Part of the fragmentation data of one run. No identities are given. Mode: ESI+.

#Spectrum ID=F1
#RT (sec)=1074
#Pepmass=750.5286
	pk 733.505 2.0
	pk 549.389 2.3
	pk 461.268 1.6
	pk 314.183 12.5
	pk 313.179 100.0
	pk 296.173 2.0
	pk 295.168 15.6
	pk 285.184 1.9
	pk 277.158 3.0
	pk 267.173 3.8
	pk 255.135 1.5
	pk 253.120 1.5
	pk 251.144 1.2
	pk 225.128 1.7
	pk 211.110 1.1
	pk 149.096 8.4
	pk 107.048 1.9

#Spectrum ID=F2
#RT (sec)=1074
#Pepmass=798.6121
	pk 798.607 2.1
	pk 745.580 1.2
	pk 620.526 5.1
	pk 619.528 24.9
	pk 602.522 14.8
	pk 601.516 47.6
	pk 429.318 1.8
	pk 365.300 1.1
	pk 353.270 1.5
	pk 341.299 1.1
	pk 340.291 13.5
	pk 339.288 97.0
	pk 338.274 12.6
	pk 337.273 100.0
	pk 313.271 1.0
	pk 265.252 3.5
	pk 263.236 10.2
	pk 261.225 1.1
	pk 245.226 3.7
	pk 191.104 1.5
	pk 163.150 1.8
	pk 151.075 2.1
	pk 149.134 1.1
	pk 123.117 1.3
	pk 121.100 2.2
	pk 109.099 3.0
	pk 95.085 2.5
	pk 83.084 1.1

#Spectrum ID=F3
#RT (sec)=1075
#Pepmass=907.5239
	pk 907.521 31.4
	pk 847.499 1.1
	pk 631.226 1.9
	pk 630.225 22.2
	pk 629.224 100.0
	pk 628.215 8.2
	pk 601.223 2.2
	pk 598.199 3.3
	pk 597.196 10.3
	pk 596.189 1.2
	pk 570.206 6.9
	pk 569.201 22.0
	pk 553.209 1.1

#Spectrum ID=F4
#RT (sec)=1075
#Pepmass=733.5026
	pk 733.498 8.9
	pk 549.384 2.3
	pk 461.262 2.6
	pk 363.195 2.6
	pk 314.184 9.4
	pk 313.179 100.0
	pk 296.174 2.2
	pk 295.214 2.0
	pk 295.169 33.4
	pk 285.181 2.7
	pk 277.159 3.6
	pk 267.174 9.2
	pk 253.118 4.1
	pk 251.140 5.7
	pk 249.153 2.0
	pk 243.138 1.1
	pk 239.181 1.3
	pk 239.149 1.1
	pk 238.213 1.2
	pk 235.110 1.3
	pk 225.126 3.4
	pk 211.109 1.8
	pk 209.099 1.4
	pk 208.117 1.2
	pk 207.114 2.1
	pk 185.088 1.2
	pk 149.096 10.8
	pk 107.086 2.4

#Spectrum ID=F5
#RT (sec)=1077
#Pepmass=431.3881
	pk 431.387 50.3
	pk 166.094 8.1
	pk 165.091 100.0
	pk 139.147 1.4
	pk 125.132 3.2
	pk 111.116 5.8
	pk 97.100 4.0
	pk 85.102 1.6
	pk 83.085 2.4

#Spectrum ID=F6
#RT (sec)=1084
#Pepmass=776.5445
	pk 759.521 2.2
	pk 575.406 2.8
	pk 461.267 1.7
	pk 314.182 11.1
	pk 313.179 100.0
	pk 296.169 1.5
	pk 295.168 15.4
	pk 285.183 2.6
	pk 277.159 1.5
	pk 267.174 5.3
	pk 255.136 1.7
	pk 253.122 1.4
	pk 237.125 1.1
	pk 225.125 1.6
	pk 217.121 1.4
	pk 149.095 7.2
	pk 107.048 1.2

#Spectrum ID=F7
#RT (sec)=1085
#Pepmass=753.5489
	pk 570.422 5.0
	pk 551.404 4.3
	pk 314.181 24.2
	pk 313.180 57.2
	pk 297.177 5.3
	pk 296.172 41.6
	pk 295.168 100.0
	pk 285.184 5.7
	pk 277.158 19.3
	pk 268.177 23.7
	pk 267.173 76.2
	pk 255.136 6.1
	pk 253.159 4.3
	pk 253.123 10.8
	pk 249.161 7.1
	pk 239.179 15.2
	pk 239.143 4.6
	pk 237.129 7.3
	pk 227.104 10.3
	pk 225.127 15.1
	pk 211.111 8.4
	pk 197.130 7.5
	pk 175.074 4.4
	pk 173.093 4.0
	pk 171.115 4.3
	pk 150.102 4.8
	pk 149.096 23.1
	pk 107.047 7.6

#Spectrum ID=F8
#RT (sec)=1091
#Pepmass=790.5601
	pk 563.399 5.5
	pk 487.281 9.8
	pk 469.268 4.0
	pk 314.183 6.2
	pk 313.178 47.6
	pk 297.182 10.1
	pk 296.172 15.0
	pk 295.168 100.0
	pk 279.171 4.4
	pk 277.159 18.0
	pk 268.175 10.0
	pk 267.173 74.4
	pk 253.121 11.5
	pk 249.161 6.2
	pk 239.177 12.1
	pk 239.109 4.1
	pk 237.126 6.3
	pk 235.108 4.5
	pk 227.103 6.6
	pk 225.124 8.9
	pk 211.111 6.3
	pk 207.116 4.1
	pk 197.131 7.2
	pk 175.111 23.6
	pk 175.073 4.4
	pk 147.121 4.4
	pk 133.063 21.9
	pk 109.100 4.8

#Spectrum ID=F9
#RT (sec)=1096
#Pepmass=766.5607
	pk 563.413 3.4
	pk 463.284 6.1
	pk 445.271 3.7
	pk 314.184 3.9
	pk 313.177 39.3
	pk 297.185 7.4
	pk 296.168 8.3
	pk 295.168 100.0
	pk 285.184 4.5
	pk 279.172 3.8
	pk 277.156 10.7
	pk 268.178 4.0
	pk 267.173 54.2
	pk 253.120 9.3
	pk 239.181 11.7
	pk 239.104 5.5
	pk 237.126 8.4
	pk 229.087 3.7
	pk 227.108 6.8
	pk 225.127 11.0
	pk 211.113 4.7
	pk 205.120 4.5
	pk 199.112 4.2
	pk 191.106 16.0
	pk 171.116 3.6
	pk 151.111 10.1
	pk 151.075 10.7
	pk 135.117 4.8

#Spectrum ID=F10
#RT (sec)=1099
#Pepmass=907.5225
	pk 907.520 25.1
	pk 880.526 2.6
	pk 879.522 5.8
	pk 631.226 1.9
	pk 630.314 1.1
	pk 630.225 29.4
	pk 629.222 100.0
	pk 628.215 31.6
	pk 602.227 1.1
	pk 601.227 6.1
	pk 600.218 4.5
	pk 570.202 6.9
	pk 569.201 24.3
	pk 541.206 1.5

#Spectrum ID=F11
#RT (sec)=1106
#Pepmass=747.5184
	pk 747.516 8.8
	pk 563.406 2.6
	pk 461.266 2.0
	pk 314.182 11.6
	pk 313.179 100.0
	pk 296.171 3.3
	pk 295.167 31.4
	pk 285.184 2.6
	pk 277.156 6.3
	pk 267.173 8.7
	pk 255.136 1.9
	pk 253.121 3.4
	pk 251.143 3.0
	pk 249.163 2.4
	pk 237.126 2.0
	pk 225.127 3.3
	pk 217.123 1.7
	pk 211.111 2.1
	pk 209.095 1.5
	pk 207.118 2.2
	pk 191.104 2.3
	pk 183.116 1.5
	pk 163.110 1.5
	pk 159.078 1.7
	pk 151.074 1.8
	pk 149.095 11.6
	pk 123.079 1.5
	pk 107.049 3.9

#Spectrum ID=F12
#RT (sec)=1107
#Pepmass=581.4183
	pk 581.412 1.7
	pk 563.406 4.9
	pk 314.182 12.6
	pk 313.178 100.0
	pk 296.170 2.0
	pk 295.168 23.4
	pk 285.184 2.5
	pk 277.156 3.2
	pk 267.173 6.6
	pk 255.136 2.0
	pk 253.122 4.2
	pk 249.160 2.1
	pk 225.127 3.4
	pk 217.121 15.2
	pk 211.113 2.1
	pk 203.142 2.0
	pk 199.111 4.2
	pk 191.142 2.4
	pk 189.128 3.4
	pk 173.131 3.3
	pk 171.116 2.3
	pk 161.094 1.6
	pk 159.079 1.6
	pk 149.097 1.7
	pk 133.100 2.3
	pk 123.080 4.6
	pk 123.044 3.4
	pk 109.101 1.9

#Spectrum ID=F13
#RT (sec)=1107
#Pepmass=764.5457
	pk 747.516 2.5
	pk 563.409 2.2
	pk 461.267 1.8
	pk 314.181 12.4
	pk 313.179 100.0
	pk 296.171 1.7
	pk 295.168 15.6
	pk 285.182 2.1
	pk 277.157 2.5
	pk 267.174 4.8
	pk 255.136 1.4
	pk 253.121 1.8
	pk 249.162 1.1
	pk 237.126 1.1
	pk 225.126 1.3
	pk 217.121 1.1
	pk 211.111 1.1
	pk 191.106 2.0
	pk 151.075 1.2
	pk 149.095 7.3
	pk 123.080 1.1
	pk 107.049 1.8

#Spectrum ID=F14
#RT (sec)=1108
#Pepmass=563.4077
	pk 563.407 100.0
	pk 545.393 4.8
	pk 535.413 2.1
	pk 507.410 1.4
	pk 313.176 10.0
	pk 297.184 2.9
	pk 296.167 3.1
	pk 295.165 26.0
	pk 279.176 1.9
	pk 277.200 1.5
	pk 277.158 2.6
	pk 268.174 1.4
	pk 267.175 11.0
	pk 263.177 1.3
	pk 253.153 1.9
	pk 253.122 2.1
	pk 249.163 1.5
	pk 239.107 1.2
	pk 225.122 1.3
	pk 211.112 1.8
	pk 197.125 1.5
	pk 185.126 1.3
	pk 173.131 1.8
	pk 171.075 1.7
	pk 147.081 1.4
	pk 135.118 1.6
	pk 123.079 1.7
	pk 83.050 1.4

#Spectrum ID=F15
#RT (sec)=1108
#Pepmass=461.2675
	pk 461.266 10.9
	pk 295.169 2.1
	pk 150.099 5.5
	pk 149.095 100.0
	pk 121.100 1.9
	pk 108.052 1.8
	pk 107.049 37.4
	pk 79.055 1.5

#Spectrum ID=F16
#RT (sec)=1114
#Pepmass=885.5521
	pk 885.549 100.0
	pk 868.544 10.5
	pk 867.538 30.5
	pk 594.276 6.3
	pk 593.368 0.6
	pk 593.271 23.1
	pk 592.258 2.9
	pk 534.260 0.7
	pk 533.301 1.6
	pk 533.248 3.2
	pk 403.244 0.9
	pk 397.375 3.8
	pk 315.286 0.6
	pk 243.212 0.8
	pk 193.121 1.0
	pk 177.088 0.6
	pk 175.070 1.0
	pk 173.128 0.9
	pk 171.115 0.9
	pk 165.163 1.3
	pk 147.114 1.1
	pk 145.090 0.6
	pk 127.113 0.6
	pk 123.114 0.8
	pk 119.083 0.6
	pk 109.103 1.2
	pk 91.056 1.3
	pk 81.068 1.2

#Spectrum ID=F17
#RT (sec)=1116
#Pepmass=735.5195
	pk 551.415 2.2
	pk 314.179 10.9
	pk 313.178 100.0
	pk 296.169 3.8
	pk 295.167 33.1
	pk 285.184 3.8
	pk 277.156 7.0
	pk 267.174 7.1
	pk 255.134 2.3
	pk 253.117 3.3
	pk 251.142 4.6
	pk 249.161 2.6
	pk 239.143 1.5
	pk 237.125 2.2
	pk 225.127 5.3
	pk 211.109 1.9
	pk 209.130 1.6
	pk 207.117 1.9
	pk 201.090 1.4
	pk 177.127 1.4
	pk 171.078 2.2
	pk 159.084 1.8
	pk 155.084 1.5
	pk 149.095 9.5
	pk 123.045 1.8
	pk 109.100 2.3
	pk 107.048 4.9
	pk 95.086 1.4

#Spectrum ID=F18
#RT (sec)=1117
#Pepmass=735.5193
	pk 735.516 9.1
	pk 551.405 2.7
	pk 461.267 1.4
	pk 314.181 12.4
	pk 313.179 100.0
	pk 296.170 3.2
	pk 295.167 31.8
	pk 285.183 3.6
	pk 277.157 6.0
	pk 267.173 9.6
	pk 253.122 2.5
	pk 251.142 3.5
	pk 249.162 2.4
	pk 239.105 1.9
	pk 237.125 1.5
	pk 235.110 1.2
	pk 225.127 3.5
	pk 215.140 1.2
	pk 211.111 2.5
	pk 209.093 1.3
	pk 207.116 2.1
	pk 199.111 1.3
	pk 173.095 1.3
	pk 171.083 1.2
	pk 159.079 1.4
	pk 149.095 10.2
	pk 123.080 1.5
	pk 107.048 4.6

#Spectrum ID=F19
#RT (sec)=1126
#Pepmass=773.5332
	pk 773.531 6.8
	pk 577.513 2.3
	pk 563.400 2.7
	pk 487.282 1.7
	pk 339.290 2.2
	pk 314.181 12.8
	pk 313.274 2.9
	pk 313.246 1.7
	pk 313.178 100.0
	pk 296.170 2.8
	pk 295.168 24.9
	pk 285.187 2.2
	pk 277.158 4.1
	pk 267.173 7.9
	pk 253.119 2.9
	pk 251.143 2.1
	pk 249.162 2.3
	pk 239.105 1.8
	pk 237.125 2.2
	pk 225.126 2.9
	pk 217.124 1.8
	pk 211.109 2.0
	pk 209.131 1.4
	pk 175.111 10.7
	pk 171.080 1.7
	pk 147.114 1.5
	pk 133.063 8.1
	pk 107.047 1.7

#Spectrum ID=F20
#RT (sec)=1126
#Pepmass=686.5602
	pk 539.392 3.8
	pk 483.324 3.8
	pk 427.263 14.8
	pk 426.254 2.3
	pk 371.202 7.6
	pk 353.192 2.0
	pk 316.146 2.8
	pk 315.142 27.1
	pk 298.136 3.3
	pk 297.131 25.1
	pk 259.078 14.1
	pk 242.071 6.4
	pk 241.070 100.0
	pk 223.058 10.4
	pk 221.042 2.1
	pk 197.080 7.3
	pk 195.064 7.1
	pk 179.067 2.9
	pk 169.088 2.6
	pk 169.049 11.6
	pk 167.068 2.3
	pk 151.074 4.1
	pk 147.116 2.2
	pk 123.116 3.1
	pk 123.079 2.3
	pk 121.101 2.1
	pk 107.087 2.2
	pk 95.086 2.1

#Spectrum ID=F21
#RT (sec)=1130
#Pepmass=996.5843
	pk 996.582 100.0
	pk 719.284 3.7
	pk 718.280 26.1
	pk 717.362 0.9
	pk 717.278 2.2
	pk 659.315 0.7
	pk 659.273 1.5
	pk 658.254 7.8
	pk 633.585 0.6
	pk 613.492 0.7
	pk 564.344 1.0
	pk 452.204 0.6
	pk 435.182 2.6
	pk 434.178 4.2
	pk 388.177 1.0
	pk 291.321 0.7
	pk 257.227 0.8
	pk 181.120 1.1
	pk 165.127 1.1
	pk 159.120 0.6
	pk 149.133 1.9
	pk 133.094 0.6
	pk 117.092 0.6
	pk 111.113 0.7
	pk 111.037 0.9
	pk 99.076 0.8
	pk 97.101 0.8
	pk 95.085 1.2

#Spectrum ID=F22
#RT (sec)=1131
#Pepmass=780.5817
	pk 780.592 8.2
	pk 551.402 5.2
	pk 522.342 11.1
	pk 410.214 13.7
	pk 392.204 26.3
	pk 354.152 5.7
	pk 336.142 55.2
	pk 314.180 5.7
	pk 313.179 46.8
	pk 297.180 5.8
	pk 296.167 9.5
	pk 295.168 100.0
	pk 290.135 5.0
	pk 285.178 7.2
	pk 277.155 12.8
	pk 268.178 7.5
	pk 267.172 55.8
	pk 253.125 7.6
	pk 249.161 6.6
	pk 239.181 8.2
	pk 237.126 9.5
	pk 227.105 12.7
	pk 225.126 8.9
	pk 177.126 27.8
	pk 175.074 5.4
	pk 169.049 5.4
	pk 151.076 7.9
	pk 145.100 4.6

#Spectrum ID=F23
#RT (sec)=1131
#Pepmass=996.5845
	pk 996.579 100.0
	pk 858.548 0.5
	pk 857.566 0.6
	pk 719.289 6.4
	pk 718.448 0.7
	pk 718.386 0.6
	pk 718.283 24.4
	pk 717.918 0.6
	pk 717.267 2.9
	pk 659.267 2.0
	pk 658.330 0.8
	pk 658.260 5.6
	pk 434.176 3.5
	pk 292.251 0.5
	pk 284.263 0.5
	pk 193.084 0.6
	pk 175.145 0.6
	pk 175.129 0.7
	pk 165.130 2.8
	pk 147.115 1.1
	pk 134.073 0.5
	pk 117.088 1.4
	pk 97.064 0.5
	pk 93.068 0.6
	pk 92.953 0.6
	pk 88.077 0.6
	pk 83.087 0.5

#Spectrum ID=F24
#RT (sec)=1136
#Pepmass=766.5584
	pk 749.531 1.7
	pk 563.406 1.9
	pk 463.279 2.1
	pk 314.182 11.4
	pk 313.177 100.0
	pk 296.172 2.2
	pk 295.167 18.2
	pk 285.182 2.0
	pk 277.156 3.6
	pk 267.175 5.3
	pk 255.136 1.5
	pk 253.123 2.4
	pk 249.161 1.1
	pk 225.125 2.1
	pk 211.109 1.4
	pk 197.132 1.3
	pk 191.103 1.8
	pk 151.111 4.7
	pk 145.099 1.1

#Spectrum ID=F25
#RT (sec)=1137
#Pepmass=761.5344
	pk 551.414 2.0
	pk 314.179 12.4
	pk 313.178 100.0
	pk 296.172 3.2
	pk 295.169 18.2
	pk 285.186 1.8
	pk 283.166 1.4
	pk 277.161 3.6
	pk 267.172 6.4
	pk 253.123 1.6
	pk 251.140 1.6
	pk 249.163 2.2
	pk 225.126 2.6
	pk 217.118 1.7
	pk 211.116 1.4
	pk 209.131 1.3
	pk 207.117 2.5
	pk 197.132 1.6
	pk 195.119 1.2
	pk 191.105 1.3
	pk 175.109 8.6
	pk 163.112 1.6
	pk 147.116 2.6
	pk 147.075 1.3
	pk 133.064 7.5
	pk 123.081 1.5
	pk 123.042 1.2
	pk 107.048 2.2

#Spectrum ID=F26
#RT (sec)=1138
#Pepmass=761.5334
	pk 761.526 6.4
	pk 551.410 3.4
	pk 487.278 1.3
	pk 314.181 13.2
	pk 313.177 100.0
	pk 296.165 2.2
	pk 295.167 19.5
	pk 285.191 1.1
	pk 277.160 2.4
	pk 268.176 1.2
	pk 267.173 5.9
	pk 255.136 1.3
	pk 253.142 1.8
	pk 253.119 1.4
	pk 251.146 2.2
	pk 249.164 1.5
	pk 225.130 1.0
	pk 217.121 1.6
	pk 211.110 2.0
	pk 207.116 2.4
	pk 199.111 1.4
	pk 175.110 7.4
	pk 157.105 1.3
	pk 151.073 1.7
	pk 147.117 1.1
	pk 133.065 6.1
	pk 105.070 1.4
	pk 81.071 1.2

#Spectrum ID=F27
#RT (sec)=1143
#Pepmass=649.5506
	pk 649.550 50.1
	pk 409.379 27.2
	pk 403.261 57.9
	pk 272.267 42.7
	pk 271.237 47.3
	pk 265.190 30.7
	pk 231.170 43.0
	pk 223.148 27.2
	pk 222.149 26.4
	pk 215.171 43.8
	pk 204.150 31.5
	pk 203.176 40.7
	pk 202.171 36.1
	pk 193.124 31.0
	pk 191.142 32.7
	pk 185.130 51.3
	pk 177.161 33.2
	pk 175.148 34.1
	pk 173.137 37.3
	pk 163.143 50.1
	pk 151.072 43.0
	pk 147.119 37.0
	pk 145.099 100.0
	pk 135.119 34.4
	pk 121.094 30.7
	pk 109.060 26.1
	pk 107.083 67.3
	pk 95.084 48.4

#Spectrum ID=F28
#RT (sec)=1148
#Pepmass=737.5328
	pk 737.531 8.3
	pk 463.279 3.0
	pk 314.180 8.6
	pk 313.177 100.0
	pk 296.168 5.0
	pk 295.168 48.9
	pk 285.183 2.6
	pk 279.166 2.3
	pk 277.155 9.1
	pk 267.172 10.8
	pk 253.122 4.3
	pk 251.143 7.9
	pk 249.162 4.7
	pk 239.178 2.8
	pk 239.105 2.7
	pk 237.128 2.7
	pk 225.127 4.5
	pk 217.122 2.7
	pk 211.108 3.5
	pk 209.096 3.0
	pk 207.116 3.1
	pk 195.115 2.1
	pk 173.131 2.0
	pk 161.128 2.1
	pk 151.110 10.8
	pk 135.113 2.8
	pk 109.101 2.3
	pk 107.084 2.3

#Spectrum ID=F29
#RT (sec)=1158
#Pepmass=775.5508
	pk 775.543 5.8
	pk 563.412 1.9
	pk 314.181 11.7
	pk 313.178 100.0
	pk 296.170 2.2
	pk 295.168 32.9
	pk 285.185 2.8
	pk 277.158 6.5
	pk 267.173 9.3
	pk 255.136 2.1
	pk 253.121 3.0
	pk 251.142 3.6
	pk 249.161 2.5
	pk 239.179 1.3
	pk 239.105 1.5
	pk 237.125 2.6
	pk 225.128 3.3
	pk 211.113 2.7
	pk 209.129 1.3
	pk 199.109 2.1
	pk 197.130 1.9
	pk 191.104 1.4
	pk 177.126 12.2
	pk 171.076 1.9
	pk 159.077 2.0
	pk 157.066 1.3
	pk 123.079 1.9
	pk 107.049 3.7

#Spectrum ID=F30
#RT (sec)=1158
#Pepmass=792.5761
	pk 775.544 2.9
	pk 613.479 3.1
	pk 595.471 1.3
	pk 563.405 2.9
	pk 489.302 1.2
	pk 337.271 1.0
	pk 335.258 7.0
	pk 314.182 11.7
	pk 313.178 100.0
	pk 295.210 1.3
	pk 295.166 15.5
	pk 285.181 2.6
	pk 277.154 2.2
	pk 267.171 6.0
	pk 255.133 1.5
	pk 253.122 1.0
	pk 239.178 1.4
	pk 225.127 2.5
	pk 217.119 1.8
	pk 211.109 1.6
	pk 209.129 1.3
	pk 207.120 1.2
	pk 177.127 8.5
	pk 107.047 2.3

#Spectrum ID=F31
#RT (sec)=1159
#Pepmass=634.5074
	pk 617.504 3.7
	pk 600.508 5.5
	pk 599.503 25.0
	pk 389.272 5.5
	pk 363.289 14.9
	pk 341.301 8.4
	pk 339.285 12.4
	pk 337.272 8.0
	pk 335.254 15.2
	pk 333.242 3.5
	pk 313.268 4.6
	pk 311.255 11.4
	pk 279.154 4.4
	pk 261.222 3.1
	pk 211.205 2.7
	pk 175.147 2.9
	pk 173.132 3.5
	pk 167.033 21.3
	pk 161.131 3.6
	pk 150.027 3.1
	pk 149.022 100.0
	pk 147.115 2.7
	pk 133.099 3.7
	pk 129.127 3.6
	pk 113.131 9.2
	pk 111.115 23.4
	pk 109.100 3.7
	pk 83.085 2.8

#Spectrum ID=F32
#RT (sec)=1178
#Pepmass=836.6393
	pk 820.615 3.6
	pk 820.604 2.9
	pk 819.602 11.1
	pk 802.601 1.9
	pk 801.597 3.6
	pk 596.470 5.3
	pk 595.466 31.7
	pk 543.413 1.9
	pk 543.402 2.3
	pk 542.386 16.3
	pk 541.383 100.0
	pk 335.252 1.7
	pk 317.240 2.0
	pk 281.173 3.6
	pk 261.219 9.0
	pk 259.203 2.8
	pk 207.137 14.7
	pk 189.124 2.8
	pk 171.116 5.4
	pk 161.131 4.3
	pk 149.132 2.7
	pk 147.115 6.0
	pk 135.116 3.8
	pk 121.100 2.3
	pk 95.083 2.6
	pk 93.070 3.0
	pk 81.067 1.8
	pk 79.054 2.3

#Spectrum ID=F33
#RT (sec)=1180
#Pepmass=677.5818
	pk 659.601 23.4
	pk 432.387 18.3
	pk 431.382 54.6
	pk 423.363 32.1
	pk 421.320 12.9
	pk 406.368 13.6
	pk 405.368 22.3
	pk 404.391 100.0
	pk 403.390 87.3
	pk 325.250 13.7
	pk 277.211 14.8
	pk 271.236 16.5
	pk 267.202 16.1
	pk 245.197 13.0
	pk 235.165 15.4
	pk 219.171 13.9
	pk 215.179 13.0
	pk 185.127 20.2
	pk 175.146 44.5
	pk 175.106 17.2
	pk 150.136 17.2
	pk 149.133 17.7
	pk 147.111 14.6
	pk 135.114 29.5
	pk 121.100 29.4
	pk 119.087 19.0
	pk 108.095 19.0
	pk 95.084 24.2

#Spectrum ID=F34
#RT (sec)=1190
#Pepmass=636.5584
	pk 620.529 3.1
	pk 619.528 11.6
	pk 602.520 20.5
	pk 601.520 100.0
	pk 342.308 7.1
	pk 341.305 48.7
	pk 340.290 6.5
	pk 339.289 49.0
	pk 338.275 6.1
	pk 337.273 47.7
	pk 336.260 5.2
	pk 335.258 39.2
	pk 317.247 3.9
	pk 267.268 2.2
	pk 263.237 3.3
	pk 262.225 1.7
	pk 261.221 19.0
	pk 243.209 3.9
	pk 163.147 2.4
	pk 149.132 2.6
	pk 135.117 3.5
	pk 123.116 2.6
	pk 121.100 3.1
	pk 109.101 3.6
	pk 107.085 1.8
	pk 97.101 1.6
	pk 95.086 4.8
	pk 81.070 3.2

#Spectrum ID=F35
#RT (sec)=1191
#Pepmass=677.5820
	pk 660.528 8.4
	pk 659.543 8.0
	pk 659.508 11.5
	pk 599.495 15.6
	pk 432.382 9.8
	pk 431.378 17.1
	pk 407.385 5.8
	pk 405.367 10.3
	pk 404.394 19.0
	pk 403.394 37.4
	pk 380.283 69.2
	pk 379.327 6.4
	pk 379.282 100.0
	pk 272.244 5.8
	pk 263.232 23.1
	pk 245.220 5.1
	pk 221.145 5.1
	pk 209.188 5.1
	pk 203.178 5.5
	pk 163.158 6.9
	pk 161.127 11.8
	pk 149.138 7.3
	pk 143.104 6.4
	pk 135.077 5.8
	pk 123.113 14.9
	pk 110.102 7.0
	pk 99.086 5.1
	pk 95.087 26.1

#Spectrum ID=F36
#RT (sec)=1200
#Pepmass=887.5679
	pk 887.570 100.0
	pk 833.880 1.0
	pk 724.628 0.9
	pk 611.251 4.3
	pk 610.274 2.3
	pk 609.264 11.1
	pk 608.256 2.3
	pk 607.257 0.9
	pk 550.246 0.9
	pk 549.253 3.7
	pk 403.238 0.9
	pk 401.305 1.0
	pk 306.168 1.0
	pk 283.256 1.0
	pk 261.226 1.8
	pk 253.192 0.9
	pk 201.167 1.0
	pk 184.169 1.0
	pk 175.150 0.9
	pk 167.108 1.4
	pk 156.074 1.0
	pk 139.110 0.9
	pk 129.089 0.9
	pk 121.095 0.9
	pk 117.088 1.1
	pk 107.067 1.3
	pk 95.082 1.7
	pk 83.084 1.0

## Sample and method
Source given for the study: eudicotyledons
Acquired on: Maxis II q-TOF
Study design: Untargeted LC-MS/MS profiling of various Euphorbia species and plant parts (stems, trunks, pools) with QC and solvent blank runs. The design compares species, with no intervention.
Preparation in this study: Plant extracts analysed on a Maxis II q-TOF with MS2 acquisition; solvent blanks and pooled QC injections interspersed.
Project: Various plant parts
Repository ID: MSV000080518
